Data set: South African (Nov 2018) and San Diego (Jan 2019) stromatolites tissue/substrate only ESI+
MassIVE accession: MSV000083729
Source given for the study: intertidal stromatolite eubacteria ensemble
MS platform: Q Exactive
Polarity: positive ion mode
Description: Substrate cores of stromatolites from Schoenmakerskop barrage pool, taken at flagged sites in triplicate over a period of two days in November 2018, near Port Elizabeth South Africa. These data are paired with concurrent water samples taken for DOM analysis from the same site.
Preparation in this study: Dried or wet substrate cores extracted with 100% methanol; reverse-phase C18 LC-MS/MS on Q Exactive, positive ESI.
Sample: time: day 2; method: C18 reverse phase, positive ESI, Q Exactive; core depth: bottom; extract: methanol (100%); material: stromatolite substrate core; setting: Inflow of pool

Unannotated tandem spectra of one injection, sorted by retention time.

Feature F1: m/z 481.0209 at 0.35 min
80.9480  10, 164.9204  2, 165.0008  4, 180.9491  6, 203.0525  11, 222.9589  14, 282.9807  2, 306.8518  3, 365.1054  100, 445.0343  4.

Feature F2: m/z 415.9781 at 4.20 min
168.0442  12, 204.0808  2, 205.0884  3, 220.0754  1, 233.0837  24, 246.9247  5, 260.0702  11, 261.0783  29, 288.0650  15, 289.0723  5, 345.9714  2, 387.9818  2, 397.9656  2, 415.9776  100.

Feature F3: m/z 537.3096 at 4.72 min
94.9378  5, 227.0085  33, 240.9877  4, 269.0195  17, 537.3033  100.

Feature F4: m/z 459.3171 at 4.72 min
79.0970  2, 160.0346  3, 177.0610  48, 184.0057  2, 201.0612  4, 219.0717  16, 331.8954  2, 355.8305  2, 390.0803  2, 459.3165  100.

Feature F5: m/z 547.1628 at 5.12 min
396.1252  2, 397.1332  9, 398.1416  11, 401.1252  2, 425.1272  3, 426.1319  3, 473.1636  2, 489.1600  2, 490.1652  6, 491.1746  27, 502.1634  4, 518.1579  11, 519.1691  62, 547.1622  100.

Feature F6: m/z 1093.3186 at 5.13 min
397.1338  4, 398.1411  4, 425.1292  2, 490.1668  2, 491.1749  19, 517.1531  3, 518.1628  5, 519.1701  44, 546.1561  26, 547.1635  100.

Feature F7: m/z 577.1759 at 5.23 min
158.9966  2, 297.7860  2, 440.7436  2, 490.1697  9, 517.1520  11, 518.1644  11, 533.1492  5, 534.1572  100, 545.1471  10, 546.1576  19, 549.1802  53, 577.1757  48.

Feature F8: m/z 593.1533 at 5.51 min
517.1547  4, 518.1634  3, 529.1520  7, 545.1505  16, 546.1564  100, 547.1660  15.

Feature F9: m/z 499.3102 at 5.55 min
84.0529  2, 104.0082  3, 171.9625  3, 173.0296  10, 174.1784  2, 189.0601  3, 191.0403  44, 215.0399  8, 233.0512  13, 266.9909  2, 499.3112  100.

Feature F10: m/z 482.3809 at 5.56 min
379.3178  29, 395.3129  100, 482.3812  31.

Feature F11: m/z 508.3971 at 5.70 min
405.3336  31, 421.3285  100, 508.3969  34.

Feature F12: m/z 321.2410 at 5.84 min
143.8294  5, 143.8472  4, 165.1272  26, 289.2165  14, 321.2400  100.

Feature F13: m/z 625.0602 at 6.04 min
103.0672  5, 143.9434  4, 488.1505  5, 516.1476  6, 569.0667  14, 596.0576  7, 597.0622  18, 608.0517  5, 625.0602  100.

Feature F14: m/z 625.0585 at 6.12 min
152.1685  5, 204.9712  5, 339.7378  5, 488.1564  6, 568.0645  5, 569.0679  12, 596.0624  8, 597.0627  18, 608.0616  6, 625.0581  100.

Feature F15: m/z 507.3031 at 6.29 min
97.0284  100, 104.9678  3, 122.9783  2, 138.9731  2, 164.9890  4, 194.9994  25, 218.9993  3, 237.0099  14, 507.3025  88.

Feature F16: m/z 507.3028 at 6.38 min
97.0284  100, 98.9290  2, 104.9678  7, 130.9896  2, 162.9730  2, 164.9893  6, 194.9995  32, 219.0002  3, 237.0100  15, 274.1505  2, 507.3021  88.

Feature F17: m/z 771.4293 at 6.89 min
102.9876  4, 233.2824  3, 311.1376  11, 397.1748  9, 421.9189  4, 425.2399  6, 453.2315  5, 510.2617  7, 520.3143  6, 566.3228  6, 632.6843  4, 657.3204  10, 665.6605  5, 771.4287  100.

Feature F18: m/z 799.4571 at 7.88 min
101.9554  4, 133.9510  5, 140.0681  19, 156.9152  5, 188.0674  8, 217.0650  5, 222.1127  6, 369.1749  7, 397.1726  12, 460.3105  5, 799.4514  100.

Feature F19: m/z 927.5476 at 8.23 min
149.1294  4, 501.1749  5, 529.2098  14, 536.6224  4, 558.2093  9, 571.2189  100, 588.2224  8, 589.2291  13, 617.2188  6, 631.2397  12, 634.2251  6, 649.2511  40, 725.0587  4, 807.9929  5.

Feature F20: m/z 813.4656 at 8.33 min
75.9803  5, 109.1010  6, 168.2076  5, 191.1246  7, 212.8008  5, 311.1373  6, 313.2734  13, 314.2766  9, 383.1569  14, 496.2397  10, 552.5078  6, 643.3071  10, 813.4651  100.

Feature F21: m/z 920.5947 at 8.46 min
81.0701  4, 91.8700  3, 95.0854  5, 97.1013  4, 109.1013  4, 135.1170  3, 244.2278  11, 292.3004  20, 310.3105  22, 518.4923  7, 536.5031  100, 554.5136  31, 633.2377  3, 712.5324  4.

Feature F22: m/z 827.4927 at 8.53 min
94.8639  4, 130.8250  3, 188.0679  11, 311.1364  8, 397.1746  13, 464.2538  4, 481.3044  5, 510.2595  7, 622.3732  4, 657.3246  7, 769.4332  5, 827.4927  100.

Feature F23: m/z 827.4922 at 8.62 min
188.0680  6, 311.1363  10, 369.1778  3, 397.1730  11, 464.2516  2, 481.3028  4, 509.2971  4, 510.2568  7, 567.3394  4, 622.3819  3, 657.3249  8, 680.4246  3, 769.4496  4, 827.4918  100.

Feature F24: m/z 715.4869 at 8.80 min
91.8641  2, 125.9884  2, 195.0030  2, 243.9885  2, 310.8991  2, 321.2026  2, 389.2758  10, 390.2630  5, 428.1293  2, 429.2987  2, 435.2789  10, 715.4865  100.

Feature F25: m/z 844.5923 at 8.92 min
127.1565  3, 142.8722  3, 319.2250  4, 347.2190  59, 387.2495  8, 441.2604  7, 459.2716  11, 618.5151  9, 699.5148  16, 723.5167  100, 727.5098  19, 741.5300  4, 757.5220  19, 844.5861  8.

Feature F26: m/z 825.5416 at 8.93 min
634.4998  10, 662.4979  5, 680.5019  18, 737.5248  4, 763.5458  7, 807.5374  3, 807.6068  3, 825.5436  100.

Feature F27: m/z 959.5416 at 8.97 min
91.8641  8, 443.4396  7, 444.2126  22, 507.2165  8, 545.2094  7, 563.2151  16, 579.2027  12, 589.1924  35, 607.2048  66, 621.2195  16, 639.2296  100, 649.2250  10, 681.2384  17, 813.6250  8.

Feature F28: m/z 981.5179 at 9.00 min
224.1764  4, 245.2339  4, 508.0543  5, 545.1996  5, 567.1846  100, 585.1945  12, 589.1911  28, 621.2236  10, 629.1873  6, 671.1960  64, 703.2176  33, 755.4017  4.

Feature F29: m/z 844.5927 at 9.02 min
122.0351  5, 347.2194  37, 441.2566  10, 459.2711  6, 618.5129  23, 699.5159  14, 723.5162  100, 727.5121  21, 743.3158  6, 757.5198  12, 833.0361  7, 833.2057  6, 844.5891  8.

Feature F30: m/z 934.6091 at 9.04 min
81.0699  4, 95.0854  5, 97.1012  3, 110.9511  2, 121.1011  3, 244.2268  11, 289.8534  2, 306.3151  26, 324.3268  24, 532.5054  7, 550.5186  100, 568.5302  25, 726.5486  3, 925.6494  2.

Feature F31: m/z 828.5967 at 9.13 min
113.0596  5, 198.8250  3, 259.9871  3, 282.2118  3, 347.2193  36, 459.2734  5, 459.9523  4, 552.2119  5, 587.4296  7, 728.3463  4, 741.5284  100, 769.5379  4, 828.5880  14.

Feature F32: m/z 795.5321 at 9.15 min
111.1283  3, 184.0726  3, 233.8388  3, 368.2431  3, 458.4327  3, 634.5026  11, 655.8896  3, 680.5067  16, 795.5323  100.

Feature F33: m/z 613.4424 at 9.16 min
233.1147  40, 233.1365  3, 313.1779  4, 331.1878  100, 613.4439  81.

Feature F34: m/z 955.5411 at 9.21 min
116.0131  5, 499.3763  6, 513.1754  73, 523.1542  37, 541.8842  5, 555.1879  100, 572.1899  48, 573.2045  7, 609.1995  12, 627.2087  88, 645.2179  65, 663.9023  5, 677.2469  28.

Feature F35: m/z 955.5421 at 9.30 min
513.1768  64, 523.1564  42, 550.1837  4, 551.1913  5, 555.1872  100, 567.1885  4, 572.1901  54, 573.2000  5, 595.1822  5, 609.2006  9, 627.2081  77, 645.2189  51, 645.3258  3, 677.2454  15.

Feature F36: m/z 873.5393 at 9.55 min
164.8357  3, 279.1135  3, 333.7888  2, 346.2101  3, 462.1899  9, 490.1839  6, 494.1782  7, 519.2238  20, 525.4835  3, 535.2316  18, 563.2137  49, 594.2467  3, 595.2408  100, 873.5469  4.

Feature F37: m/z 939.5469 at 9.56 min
496.1746  3, 497.1816  19, 524.1630  3, 556.1948  100, 569.2026  8, 597.2023  3, 629.2239  73, 661.2493  3.

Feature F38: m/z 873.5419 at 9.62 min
128.0474  5, 154.9688  4, 269.8313  5, 448.9763  5, 462.1924  8, 519.2249  21, 535.2332  68, 563.2142  41, 594.2456  12, 595.2457  100, 873.5521  16.

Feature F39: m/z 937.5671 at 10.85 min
130.9251  3, 155.8412  3, 228.8155  3, 282.1371  5, 297.1590  6, 529.2463  18, 542.6695  3, 544.2304  9, 557.2357  12, 585.2351  13, 589.2664  7, 617.2601  100, 635.8005  3, 895.5543  10.

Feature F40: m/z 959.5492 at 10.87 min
502.2001  7, 523.2363  10, 527.2050  8, 530.1912  4, 545.2156  100, 563.2267  13, 567.2219  8, 577.2433  6, 589.2044  4, 599.2482  12, 605.2389  13, 649.2261  65, 681.2531  28, 959.5471  33.

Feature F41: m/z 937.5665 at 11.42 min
253.1332  27, 283.1076  8, 389.1715  7, 400.1640  16, 404.1968  80, 432.1906  13, 460.1863  12, 492.2126  100, 493.1861  6, 523.2338  32, 599.2480  28, 609.2288  8, 627.2441  75, 659.2698  53.

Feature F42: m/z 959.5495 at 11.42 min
143.0689  3, 356.6729  4, 383.7669  4, 438.4698  3, 527.2062  7, 545.2164  51, 577.2401  26, 621.2318  100, 649.2225  35, 896.4268  4, 927.5243  30.

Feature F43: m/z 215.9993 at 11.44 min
87.9770  100, 173.9884  59.

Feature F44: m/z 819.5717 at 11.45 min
378.9385  4, 461.2345  6, 537.3022  13, 775.5487  9, 801.5618  14, 819.5709  100.

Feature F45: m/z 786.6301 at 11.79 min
85.0285  3, 113.0600  4, 124.0868  100, 395.3160  3, 417.2968  9, 430.3315  2, 699.5529  70, 712.5834  11, 786.6212  35.

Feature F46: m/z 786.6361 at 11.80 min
83.0604  2, 85.0283  2, 113.0596  3, 123.0913  2, 124.0868  100, 417.2979  4, 699.5523  40, 712.5822  8.

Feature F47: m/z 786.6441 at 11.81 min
124.0869  100, 417.2977  3, 699.5527  24, 712.5847  4.

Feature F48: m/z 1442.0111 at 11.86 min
85.0285  2, 97.0282  3, 243.0835  3, 313.2740  3, 497.3079  19, 509.5937  2, 523.3218  10, 647.9869  2, 779.5636  100.

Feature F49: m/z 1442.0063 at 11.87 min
103.9189  6, 183.2355  5, 249.2598  5, 441.4127  7, 497.3091  17, 498.3103  9, 521.7407  6, 523.3235  8, 633.6556  7, 779.5659  100, 780.5668  96, 804.5612  6, 1207.5590  8, 1428.0140  6.

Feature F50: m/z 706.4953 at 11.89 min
83.0764  4, 212.0141  3, 270.1822  5, 327.0764  17, 383.1407  24, 407.3622  4, 439.2023  51, 463.8125  5, 495.2653  100, 551.3293  44, 607.3902  46, 663.4585  28.

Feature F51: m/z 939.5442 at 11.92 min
105.0322  5, 379.3542  6, 469.1881  11, 501.2141  12, 523.1971  16, 524.2001  18, 541.2072  17, 542.2109  26, 573.2336  17, 574.2421  100, 601.2256  7, 660.2438  16, 661.2436  23.

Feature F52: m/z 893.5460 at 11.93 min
481.1891  10, 482.1898  16, 510.2009  4, 539.2416  100, 555.2216  8, 583.2173  3, 614.2386  15, 615.2407  36, 893.5564  6.

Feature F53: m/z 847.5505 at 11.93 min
83.0859  5, 94.8549  5, 106.8897  5, 332.3129  5, 466.0526  6, 497.3076  19, 501.4505  6, 523.3278  13, 779.5648  100.

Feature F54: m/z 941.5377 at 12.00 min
91.8644  6, 155.1282  5, 527.2048  100, 559.2299  17, 581.2402  38, 603.2119  5, 631.2120  14, 663.2372  5, 789.0560  4, 859.5287  6, 881.5199  11, 937.0703  5, 937.3134  4, 941.5425  10.

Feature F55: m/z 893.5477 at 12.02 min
481.1877  6, 482.1894  12, 510.2013  4, 539.2414  100, 555.2195  3, 614.2383  11, 615.2413  26, 893.5538  6.

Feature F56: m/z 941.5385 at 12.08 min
499.2115  5, 509.1939  2, 527.2050  100, 549.2126  3, 559.2312  20, 581.2393  28, 603.2192  4, 631.2155  11, 663.2413  6, 859.5363  7, 881.5173  13, 941.5377  10.

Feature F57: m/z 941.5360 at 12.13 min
275.9929  7, 305.1643  7, 388.3513  7, 527.2042  100, 559.2300  22, 581.2379  42, 593.4938  7, 603.2277  9, 630.7379  7, 631.2186  18, 663.2358  13, 781.1963  8, 881.5192  17, 941.5380  19.

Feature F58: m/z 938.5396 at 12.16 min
154.0450  3, 182.1794  3, 449.0565  4, 469.1859  6, 513.1744  9, 525.2131  31, 555.1893  25, 601.2290  100, 660.2410  6.

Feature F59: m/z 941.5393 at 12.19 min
499.2126  5, 527.2050  100, 528.2130  4, 530.1934  5, 557.1896  5, 559.2301  26, 581.2393  44, 603.2280  17, 604.2316  12, 631.2295  5, 663.2436  12, 859.5316  7, 881.5229  16, 941.5338  38.

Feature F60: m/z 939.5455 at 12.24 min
469.1830  6, 513.1780  9, 514.1749  9, 525.2143  23, 526.2156  28, 527.1969  6, 543.2207  8, 555.1897  11, 556.1898  21, 574.2410  13, 601.2283  58, 602.2321  100, 629.2308  38, 661.2487  8.
